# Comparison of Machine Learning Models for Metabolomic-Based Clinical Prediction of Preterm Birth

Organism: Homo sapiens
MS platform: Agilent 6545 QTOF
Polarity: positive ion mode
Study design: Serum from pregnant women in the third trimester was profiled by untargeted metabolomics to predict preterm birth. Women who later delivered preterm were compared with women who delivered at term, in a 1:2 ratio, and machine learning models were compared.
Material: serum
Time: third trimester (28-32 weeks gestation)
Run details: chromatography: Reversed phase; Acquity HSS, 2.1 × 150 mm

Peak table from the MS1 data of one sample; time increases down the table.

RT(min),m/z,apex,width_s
4.72,805.960,5.4e2,12
4.72,223.111,1.4e3,3
4.72,103.054,7.2e2,4
4.72,564.356,6.2e2,4
4.73,335.136,2.6e3,3
4.73,211.131,1.7e3,4
4.73,283.115,1.2e3,8
4.73,774.942,1.1e3,11
4.73,789.463,8.6e2,16
4.73,726.414,6.2e2,15
4.73,727.909,5.9e2,10
4.74,238.180,1.9e3,3
4.74,301.161,5.6e2,10
4.74,615.347,5.4e2,22
4.74,677.398,2.3e3,12
4.74,728.915,8.9e2,10
4.75,945.564,1.6e3,15
4.75,265.121,1.1e3,3
4.75,279.097,8.5e2,3
4.75,727.410,7.4e2,10
4.75,587.336,6.8e2,11
4.75,216.100,6.5e2,4
4.75,616.738,6.0e2,4
4.75,320.464,5.9e2,4
4.75,806.460,5.5e2,15
4.75,608.756,1.4e3,3
4.75,921.429,1.2e3,3
4.75,411.496,1.1e3,3
4.75,414.235,8.6e2,20
4.76,168.138,1.9e3,3
4.76,461.218,9.3e2,3
4.76,831.480,8.3e2,13
4.76,597.766,1.8e3,3
4.76,783.947,1.4e3,8
4.76,323.094,1.1e3,3
4.76,405.759,9.5e2,12
4.76,782.944,6.6e2,10
4.76,289.160,6.6e2,18
4.77,525.739,1.9e3,3
4.77,329.157,1.1e3,5
4.77,838.977,5.9e2,12
4.77,790.953,5.4e2,14
4.77,363.478,1.2e3,3
4.77,544.713,1.0e3,3
4.77,592.345,8.5e2,7
4.77,536.731,7.4e2,3
4.78,554.250,1.2e3,3
4.78,218.115,1.0e3,3
4.78,791.798,9.6e2,4
4.78,495.276,5.9e2,3
4.78,830.477,1.4e3,13
4.78,126.593,1.4e3,3
4.78,839.481,1.3e3,11
4.78,382.485,8.0e2,3
4.78,653.334,7.9e2,3
4.78,861.494,7.1e2,11
4.78,261.070,6.6e2,4
4.78,643.371,5.5e2,12
4.79,121.088,2.5e3,3
4.79,792.402,6.5e2,6
4.79,573.223,6.1e2,3
4.79,338.161,6.0e2,3
4.80,179.068,3.1e3,17
4.80,791.998,1.2e3,4
4.80,231.099,9.9e2,8
4.80,234.149,8.7e2,3
4.80,792.200,8.3e2,4
4.80,838.479,6.9e2,13
4.80,554.751,6.7e2,3
4.80,427.741,5.5e2,9
4.80,122.096,5.5e2,5
4.80,684.852,2.1e3,4
4.80,666.270,1.3e3,3
4.80,912.799,6.4e2,4
4.80,449.838,6.4e2,4
4.80,894.013,6.2e2,15
4.80,112.533,6.1e2,4
4.81,685.103,3.2e3,4
4.81,211.143,1.6e3,3
4.81,655.279,1.1e3,4
4.81,895.015,1.1e3,11
4.81,951.050,9.0e2,10
4.81,459.244,8.7e2,4
4.81,781.950,6.0e2,12
4.81,917.528,5.6e2,16
4.81,161.058,3.0e3,3
4.81,864.407,2.5e3,3
4.81,655.736,2.0e3,6
4.81,122.059,1.7e3,4
4.81,391.193,1.5e3,6
4.81,819.166,1.3e3,6
4.81,655.335,1.0e3,6
4.81,886.010,9.5e2,11
4.81,219.100,8.5e2,4
4.81,221.079,8.0e2,6
4.81,451.681,7.5e2,3
4.81,942.547,7.5e2,14
4.81,189.050,7.3e2,3
4.81,642.869,7.2e2,12
4.81,791.457,5.5e2,15
4.82,197.079,2.7e3,3
4.82,655.936,1.3e3,5
4.82,260.139,9.9e2,4
4.82,432.709,8.6e2,3
4.82,656.136,7.2e2,5
4.82,301.457,5.8e2,3
4.82,655.535,2.0e3,5
4.82,165.089,2.0e3,4
4.82,676.669,1.9e3,4
4.82,263.126,5.9e2,4
4.82,429.268,5.7e2,3
4.82,110.060,5.5e2,3
4.83,181.084,3.3e3,6
4.83,272.186,2.5e3,3
4.83,580.345,9.9e2,4
4.83,215.126,9.8e2,7
4.83,95.086,8.8e2,5
4.83,818.915,6.8e2,6
4.83,837.483,6.3e2,15
4.83,753.938,6.2e2,12
4.83,613.339,3.1e3,3
4.83,318.164,1.8e3,3
4.83,594.344,1.5e3,16
4.83,788.466,1.3e3,15
4.83,819.417,1.2e3,5
4.83,151.075,6.4e2,3
4.83,203.067,6.1e2,5
4.83,949.548,6.0e2,18
4.83,894.513,5.9e2,14
4.84,224.127,5.9e2,4
4.85,847.508,1.3e3,18
4.85,233.114,7.3e2,6
4.85,180.045,6.0e2,4
4.85,455.262,5.6e2,4
4.85,194.115,4.2e3,8
4.85,957.572,1.8e3,17
4.85,941.544,1.0e3,14
4.85,197.116,1.0e3,6
4.85,422.243,7.6e2,6
4.85,733.423,6.0e2,23
4.86,273.130,2.1e3,4
4.86,247.055,1.2e3,4
4.86,698.404,7.0e2,12
4.86,997.078,6.9e2,12
4.86,201.112,1.2e3,4
4.86,538.809,1.2e3,15
4.86,472.284,6.4e2,14
4.86,517.328,5.7e2,13
4.87,207.099,4.1e3,4
4.87,846.506,2.7e3,19
4.87,98.044,1.3e3,4
4.87,950.549,9.0e2,12
4.87,893.518,6.4e2,20
4.87,172.133,6.3e2,12
4.87,271.060,1.0e3,3
4.87,461.293,8.2e2,13
4.87,98.976,8.2e2,3
4.87,200.060,8.1e2,3
4.87,188.143,6.0e2,6
4.88,229.105,2.8e3,6
4.88,483.275,1.1e3,12
4.88,997.580,8.7e2,12
4.89,352.165,3.0e3,3
4.89,360.175,9.5e2,3
4.90,140.107,1.4e3,3
4.90,162.089,9.8e2,3
4.90,372.225,9.4e2,3
4.90,315.135,7.6e2,4
4.90,865.506,6.7e2,12
4.90,516.827,6.6e2,15
4.91,153.055,1.7e3,4
4.91,317.156,1.5e3,9
4.91,649.877,1.3e3,15
4.91,539.311,1.1e3,10
4.91,182.088,9.4e2,7
4.91,703.413,9.2e2,9
4.91,899.533,9.1e2,13
4.91,281.186,8.4e2,3
4.91,572.360,6.4e2,15
4.91,265.141,6.4e2,13
4.91,527.818,5.5e2,16
4.92,233.079,3.2e3,4
4.92,167.107,1.1e3,7
4.92,594.844,9.3e2,15
4.92,477.737,8.6e2,3
4.92,809.472,7.0e2,13
4.92,265.191,6.5e2,3
4.93,243.120,3.8e3,6
4.93,199.094,3.0e3,3
4.93,221.079,2.0e3,4
4.93,486.190,7.3e2,4
4.93,133.100,7.0e2,3
4.93,340.178,2.0e3,3
4.93,348.207,1.5e3,7
4.93,657.368,1.2e3,3
4.93,199.131,8.9e2,4
4.93,971.370,7.0e2,3
4.93,329.186,5.5e2,3
4.94,886.426,2.8e3,3
4.95,591.287,1.0e3,4
